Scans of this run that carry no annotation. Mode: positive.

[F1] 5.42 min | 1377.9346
687.466   22
677.429   26
674.456   49
673.453   100
655.443   33
619.415   24
587.396   31
391.241   25
347.212   26
333.192   22
269.120   37
263.186   52
223.152   85
183.117   24

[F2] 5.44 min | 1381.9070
1381.905   100
1379.887   2
727.463   1
678.431   2
677.431   2
674.455   1
673.449   2
619.421   1
587.391   1
373.236   1
333.195   1
263.187   2
255.181   1
223.152   3

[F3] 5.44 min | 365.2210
321.199   14
306.164   18
305.159   100
237.129   17
205.100   55
195.079   19
158.973   12
145.076   21
131.059   14
124.907   13
107.981   12
105.039   20
98.941   18
95.052   18

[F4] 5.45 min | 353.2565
351.244   100
337.193   31
284.279   41
193.103   28
147.090   28
139.085   32
135.091   30
133.075   47
119.056   53
105.039   40
98.943   23
95.053   56
83.014   34
81.036   36

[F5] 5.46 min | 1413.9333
1413.933   100
1411.911   2
1410.918   1
1409.905   1
729.479   1
728.471   1
727.461   3
710.453   1
709.453   3
263.185   1
223.151   1

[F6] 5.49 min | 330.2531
237.204   56
219.193   100
163.125   37
149.107   60
135.090   90
121.072   69
109.071   29
107.055   31
97.069   34
97.033   28
95.053   44
93.038   37
83.052   38
76.004   46

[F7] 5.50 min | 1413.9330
1413.933   100
1411.910   11
1410.901   16
1409.896   8
729.477   1
728.466   2
727.461   4
710.455   1
709.450   3
513.341   1
307.215   1
223.151   2

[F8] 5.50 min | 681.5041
679.465   49
386.214   53
385.220   16
374.232   18
373.227   41
371.203   15
365.201   22
353.242   22
352.237   100
351.242   67
350.256   21
223.152   49
145.075   16
135.089   17

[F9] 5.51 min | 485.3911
485.390   27
427.375   5
426.371   30
425.367   100
407.357   6
300.277   14
158.093   14
143.092   33
130.095   29
125.079   34
98.064   24

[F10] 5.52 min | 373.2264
373.226   100
371.268   13
371.204   7
359.210   7
332.178   4
331.177   19
311.185   4
285.997   4
284.995   7
247.223   4
121.073   5
105.039   4
91.020   4
73.012   4

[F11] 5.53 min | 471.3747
471.374   21
469.375   7
412.355   26
411.351   100
300.276   16
265.240   7
144.076   23
129.075   27
116.077   25
111.062   24
84.046   21

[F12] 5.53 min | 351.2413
351.244   100
349.266   3
339.208   3
275.189   3
273.169   3
223.020   5
159.096   4
149.071   3
145.075   5
131.056   4
119.056   4
117.041   3
105.038   3
93.038   5

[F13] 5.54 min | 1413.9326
1413.933   100
1411.910   1
1410.901   1
1409.904   1
728.469   2
727.464   4
710.456   1
709.452   3
513.337   1

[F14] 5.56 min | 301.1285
299.049   32
286.016   15
285.014   100
284.030   11
283.034   53
282.038   10
281.038   21
269.981   11
268.983   67
267.001   52
250.971   20
227.024   26
225.025   15
209.010   9

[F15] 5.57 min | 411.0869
411.087   100
358.968   3
315.032   2
301.047   2
299.050   2
279.008   2
241.007   2
232.028   2
227.022   6
226.028   2
225.023   5
224.014   5
223.044   3
223.020   9

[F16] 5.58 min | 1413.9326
1413.932   100
1411.910   4
1410.904   7
1409.904   3
923.578   1
728.469   1
727.466   3
710.458   1
709.453   3
513.339   1
495.326   1

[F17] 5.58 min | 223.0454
210.990   8
209.993   14
208.993   100
208.013   11
207.013   70
196.955   5
192.977   5
191.981   10
190.980   66
169.012   8
150.999   8
73.011   5

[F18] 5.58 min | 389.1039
301.048   5
300.050   8
299.049   33
283.019   6
281.037   14
227.021   10
226.026   17
225.025   100
224.046   7
223.046   40
208.014   4
207.013   26
167.032   10
149.020   11

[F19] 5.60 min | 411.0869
411.087   100
383.318   19
380.268   6
365.310   7
283.254   8
282.266   14
265.239   11
247.223   10
121.071   7
105.039   6
102.024   23
101.039   7
95.054   8
83.025   12

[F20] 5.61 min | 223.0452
210.990   6
209.993   17
208.993   100
208.014   9
207.013   50
196.953   6
191.983   9
190.980   69
169.013   11
132.986   7

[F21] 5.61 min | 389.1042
301.047   6
300.051   8
299.049   36
281.037   14
227.022   9
226.025   17
225.025   100
224.045   6
223.045   41
207.013   24
168.031   5
167.032   9
149.020   10
107.981   28

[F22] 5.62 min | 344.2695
342.308   18
315.123   38
149.107   20
135.090   49
121.073   39
119.056   33
107.054   26
105.039   32
97.069   24
95.053   48
93.037   27
91.021   100
79.020   31
76.004   38

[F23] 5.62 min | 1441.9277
1441.929   100
1439.915   1
770.483   1
769.473   1
756.460   1
755.462   3
710.458   1
709.455   2
695.434   1
223.151   1

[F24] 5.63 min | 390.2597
301.050   5
300.050   11
299.049   30
281.037   13
227.022   12
226.026   20
225.025   100
224.046   10
223.046   40
208.014   7
207.013   26
167.032   10
149.020   10
107.981   43

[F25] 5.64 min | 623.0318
623.032   100
558.015   28
541.007   9
540.004   85
477.984   30
475.989   17
457.978   5
455.983   15
415.966   11
413.969   12
393.963   17
351.950   7
331.943   9
289.930   5

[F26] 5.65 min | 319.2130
319.212   100
197.114   10
161.075   13
147.092   8
147.056   9
145.080   12
143.060   12
131.057   20
121.073   9
119.057   12
107.054   8
105.039   21
93.037   9
91.021   13

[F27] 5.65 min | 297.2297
251.222   10
184.120   10
183.116   100
169.136   22
141.101   5
135.091   4
121.073   5
109.071   11
107.055   4
95.053   19
93.037   4
81.035   10

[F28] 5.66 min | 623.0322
623.032   100
558.016   23
541.010   9
540.004   76
477.985   30
475.990   15
457.978   5
455.982   14
415.966   11
413.970   9
393.964   16
351.950   6
331.942   8
289.930   5

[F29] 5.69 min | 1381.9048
1381.906   100
1379.897   1
1378.880   1
727.466   1
710.454   1
709.454   1
699.943   1
695.449   1
677.421   2
344.173   2
341.196   1
249.170   1

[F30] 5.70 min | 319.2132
319.213   100
183.093   12
171.093   11
159.091   11
157.076   14
145.075   19
143.059   12
133.075   19
131.058   11
119.056   17
105.039   27
93.039   13
91.022   14
79.021   13

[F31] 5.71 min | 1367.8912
1367.891   100
1365.890   1
695.443   1
263.186   1
223.152   1

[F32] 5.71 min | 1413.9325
1413.933   100
1411.911   2
1410.907   3
1409.902   1
728.469   1
727.463   3
710.454   1
709.452   3

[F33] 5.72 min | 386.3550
386.355   100
326.333   4
299.051   11
281.041   4
225.025   36
223.045   13
207.014   6
167.033   3
149.020   3
137.105   2
123.089   4
109.071   5
107.981   8
95.053   4

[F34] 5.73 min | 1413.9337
1413.933   100
1411.914   1
1410.908   1
728.469   2
727.464   5
715.450   1
710.455   1
709.453   3
513.338   1

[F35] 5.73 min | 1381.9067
1381.907   100
728.469   1
727.462   2
678.431   1
677.430   2

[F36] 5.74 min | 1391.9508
706.484   25
705.481   57
687.472   26
669.459   22
637.431   21
619.420   41
601.410   29
587.393   27
569.382   23
405.256   28
267.217   25
263.186   52
223.152   100
183.117   22

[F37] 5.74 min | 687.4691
685.415   18
684.444   23
263.185   38
251.111   22
224.155   20
223.151   100
183.118   46
179.121   15
155.082   28
147.092   21
129.027   23
123.052   16
119.056   18
107.055   18

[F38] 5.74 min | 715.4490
715.451   100
713.289   20
413.214   26
372.208   13
363.702   31
363.202   54
337.158   49
329.149   14
291.155   17
271.108   16
265.137   13
256.134   21
223.151   17
183.117   13

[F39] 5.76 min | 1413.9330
1413.932   100
1411.915   16
1410.904   9
1409.900   5
728.464   1
727.462   4
710.455   1
709.455   3
513.333   1

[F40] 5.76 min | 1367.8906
1367.891   100
1365.877   1
1364.879   1
695.438   1
692.935   1
495.320   1
263.191   1
224.155   1
223.152   1

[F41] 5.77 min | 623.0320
623.031   100
558.015   23
541.007   8
540.004   74
477.985   27
475.991   16
457.979   4
455.982   12
415.967   9
413.970   9
393.963   16
351.950   7
331.943   7
289.930   5

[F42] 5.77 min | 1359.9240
637.429   22
619.422   28
605.404   25
587.394   48
569.383   31
555.367   19
391.241   23
373.228   22
333.194   23
269.124   39
267.217   24
263.185   44
223.152   100
183.116   23

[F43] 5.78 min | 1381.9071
1381.906   100
1379.897   1
709.445   1
495.326   1
223.151   1

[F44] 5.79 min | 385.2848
385.284   100
383.344   5
299.049   4
282.264   3
254.232   4
225.024   8
207.012   3
169.035   4
168.031   4
167.024   6
152.034   3
135.091   3
109.071   4
88.079   5

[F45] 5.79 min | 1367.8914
1367.890   100
1365.897   2
1364.897   1
1363.886   1
1141.697   1
695.438   1
495.322   1
223.151   1

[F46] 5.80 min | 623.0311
623.032   100
620.443   6
558.015   26
541.007   11
540.004   83
477.985   31
475.990   17
457.979   5
455.984   16
415.967   12
413.971   11
393.963   17
351.949   6
331.943   10

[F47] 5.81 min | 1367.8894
1367.891   100
1365.894   2
1364.898   1
1363.877   1
695.436   1
692.930   1
692.430   1

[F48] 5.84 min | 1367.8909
1367.890   100
1365.880   1
1142.690   1
1141.702   1
695.437   1
495.326   1
223.153   1

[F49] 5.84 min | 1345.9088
656.445   17
655.443   44
637.433   24
623.419   14
619.419   16
605.404   33
587.394   37
555.369   16
373.230   15
333.195   21
269.124   29
263.185   35
224.154   14
223.152   100

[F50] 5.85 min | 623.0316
623.032   100
620.442   17
619.440   13
558.015   25
541.006   9
540.004   78
477.985   29
475.989   16
455.984   14
415.966   9
413.971   10
393.964   18
351.950   7
331.944   8

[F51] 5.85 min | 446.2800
446.280   51
444.331   40
443.329   100
443.274   7
146.091   6

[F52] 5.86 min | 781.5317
781.532   100
399.245   1

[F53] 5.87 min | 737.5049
737.505   100
399.243   1

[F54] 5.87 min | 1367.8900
1367.890   100
1365.878   1
695.434   1
391.243   1

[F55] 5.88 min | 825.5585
825.560   100
823.540   1
823.440   1
399.246   4
293.197   1
275.192   2
249.168   2
223.149   3
183.120   3
161.109   1
161.036   1
159.091   1
155.081   2
96.996   3

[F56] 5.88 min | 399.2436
399.244   100
397.362   8
397.264   6
397.229   7
396.345   8
380.347   8
357.194   13
277.084   5
189.024   5
159.093   5
136.034   7
93.036   5
87.011   5
86.026   9

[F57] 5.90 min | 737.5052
737.505   100
735.468   1
734.474   1
734.422   1
399.243   1
391.238   1
375.244   1
355.269   1

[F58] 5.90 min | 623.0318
623.031   100
620.443   22
619.439   16
558.015   24
541.006   8
540.004   70
477.986   27
475.989   16
455.981   14
415.967   9
413.971   10
393.964   15
351.951   6
331.943   8

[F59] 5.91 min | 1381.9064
1381.906   100
1379.883   1
695.436   1
495.323   1

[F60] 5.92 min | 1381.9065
1381.907   100
1379.892   1
695.435   1
495.327   1

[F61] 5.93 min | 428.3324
428.332   100
410.322   2
315.152   2
203.061   1
202.053   1
186.056   1
161.041   2
160.038   22

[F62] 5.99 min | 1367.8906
1367.891   100
1365.902   1
1364.889   1
1364.814   1
1363.897   1
1083.655   1
700.448   1
699.447   1
695.437   1
693.421   1
655.456   1
267.215   1
223.152   1

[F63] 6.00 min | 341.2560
341.257   100
310.297   2
298.261   6
282.273   2
281.252   2
280.254   3
161.074   3
147.084   2
133.074   2
119.057   3
97.035   2
95.052   2
93.037   2
81.035   3

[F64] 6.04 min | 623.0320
623.032   100
620.444   9
619.441   6
558.015   26
541.005   11
540.003   82
477.985   31
475.991   16
455.983   15
415.965   11
413.970   10
393.964   17
351.951   7
331.943   8

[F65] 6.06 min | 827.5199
681.455   33
631.423   49
613.407   42
595.396   27
581.389   26
563.370   40
545.358   29
380.270   100
249.167   56
223.150   88
215.146   25
183.117   77
155.082   45
123.052   30

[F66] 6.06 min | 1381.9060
1381.907   100
1379.885   5
1378.891   1
1377.917   1
709.461   1
695.441   1
495.322   1
402.250   1
380.270   1
263.183   1
224.156   1
223.151   1

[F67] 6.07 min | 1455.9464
1455.942   100
1453.923   31
1452.919   33
1451.908   12
769.483   5
713.483   14
695.480   5
267.216   7
263.187   21
223.153   23
183.117   9
183.043   10
181.101   6
175.125   5

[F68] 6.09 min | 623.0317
623.033   100
558.015   28
541.008   9
540.003   77
477.985   31
475.991   17
457.982   6
455.983   15
415.966   11
413.971   14
393.963   18
351.951   6
331.943   11
289.929   5

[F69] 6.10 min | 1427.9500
1427.949   100
1425.917   1
1424.924   2
1423.922   1
937.597   1
728.466   2
727.462   6
724.478   1
723.468   3
513.339   1
495.330   1

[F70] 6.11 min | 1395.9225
1395.922   100
1393.900   2
1392.894   1
905.548   1
711.450   1
710.458   2
709.450   5
513.339   1
425.210   1
277.130   1
223.150   2
147.091   1
145.077   1
121.073   1

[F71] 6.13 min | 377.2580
377.258   100
375.239   3
335.209   11
333.191   2
309.166   6
291.150   2
263.145   3
159.093   3
157.077   4
147.092   2
119.056   4
117.039   3
109.070   2
105.040   3

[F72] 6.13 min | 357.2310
357.231   96
355.271   78
317.220   24
316.216   100
149.107   40
139.086   17
135.089   33
133.074   17
121.072   18
109.071   20
107.055   21
95.053   21
93.037   24
79.020   17

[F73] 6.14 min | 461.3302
461.327   31
435.342   7
434.337   29
433.334   100
332.245   15
152.043   8

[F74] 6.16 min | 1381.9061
1381.906   100
1379.891   1
1155.714   1
709.450   1
695.430   1
605.404   1
587.392   1
495.327   1
319.252   1
267.215   1
263.187   1
223.154   1
129.029   1

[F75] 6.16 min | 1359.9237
687.470   16
637.429   24
619.421   29
605.403   24
587.391   46
569.383   22
555.364   18
333.197   21
269.125   32
267.217   18
263.186   47
251.112   16
224.154   17
223.151   100

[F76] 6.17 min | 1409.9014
1409.901   100
1407.944   1
1407.882   1
1406.940   1
1349.881   1
751.454   1
681.433   1
613.404   1
267.215   1
263.185   1
223.150   2
155.081   1

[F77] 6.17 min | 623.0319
623.032   100
558.014   25
541.006   10
540.004   86
477.986   34
475.989   16
457.977   5
455.983   16
415.967   10
413.971   13
393.963   18
351.950   6
331.944   8
289.930   6

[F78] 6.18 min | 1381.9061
1381.906   100
1379.890   1
709.457   1
695.436   1
605.401   1
495.328   1
319.252   1
263.186   1
223.152   1

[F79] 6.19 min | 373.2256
373.225   45
345.221   63
327.209   44
327.184   21
290.196   27
289.192   74
287.149   100
272.183   19
271.181   55
269.166   19
253.167   30
247.114   75
159.092   18
98.944   21

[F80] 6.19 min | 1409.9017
1409.901   100
1407.912   2
1350.877   1
1125.671   1
495.327   1
373.265   1
263.187   1
223.151   2
133.074   1

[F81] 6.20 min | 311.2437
311.242   66
290.196   31
289.193   44
272.185   35
271.179   47
191.109   33
182.102   34
173.098   26
166.999   25
148.988   84
145.076   24
131.059   30
130.975   100
112.960   29

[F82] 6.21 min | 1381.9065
1381.906   100
1379.895   1
709.454   1
695.438   1
495.325   1

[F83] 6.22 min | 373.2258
371.338   17
370.332   18
345.220   40
339.210   31
327.212   30
289.194   75
287.178   20
271.180   62
253.169   31
247.119   19
207.079   100
159.092   17
136.050   39
98.943   20

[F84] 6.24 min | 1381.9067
1381.906   100
1379.895   1
1378.909   1
709.452   1
695.440   1
495.327   1

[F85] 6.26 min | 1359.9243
655.444   13
637.431   19
620.424   13
619.420   29
605.404   16
588.397   13
587.394   28
569.384   16
333.195   16
269.124   23
267.218   15
263.186   31
224.154   13
223.151   100

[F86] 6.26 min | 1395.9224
1395.923   100
710.455   1
709.454   2
495.327   1

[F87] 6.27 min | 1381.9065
1381.906   100
1379.892   2
1155.702   1
709.453   1
699.939   1
699.436   1
695.440   1
495.329   1
223.152   1

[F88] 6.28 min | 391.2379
391.238   100
350.193   6
349.189   32
299.047   3
281.037   2
263.150   2
227.021   2
226.023   2
225.025   12
224.047   2
223.047   4
207.014   2
109.046   2
107.980   5

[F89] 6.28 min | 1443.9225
1443.923   100
1441.945   3
1440.912   1
1439.906   1
1382.904   1
1381.912   1
749.448   1
706.436   1
694.395   1
693.391   4
651.386   1
495.315   1
455.225   1
377.155   2

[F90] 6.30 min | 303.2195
175.126   46
161.109   63
159.093   69
147.092   66
145.076   71
135.090   48
133.074   86
131.058   68
121.073   62
119.055   88
107.055   100
105.039   76
93.037   73
91.022   49

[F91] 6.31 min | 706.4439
706.444   46
529.428   6
528.422   16
479.262   7
397.145   12
383.247   12
365.275   19
364.274   100
337.160   6
282.152   10
256.135   7
223.151   14
183.117   13
155.083   7

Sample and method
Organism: Rivulariaceae (cyanobacteria)
Mass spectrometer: maXis
Method: C18 reversed phase LC-MS/MS, maXis Q-TOF, ESI
Extract: crude extract
Study: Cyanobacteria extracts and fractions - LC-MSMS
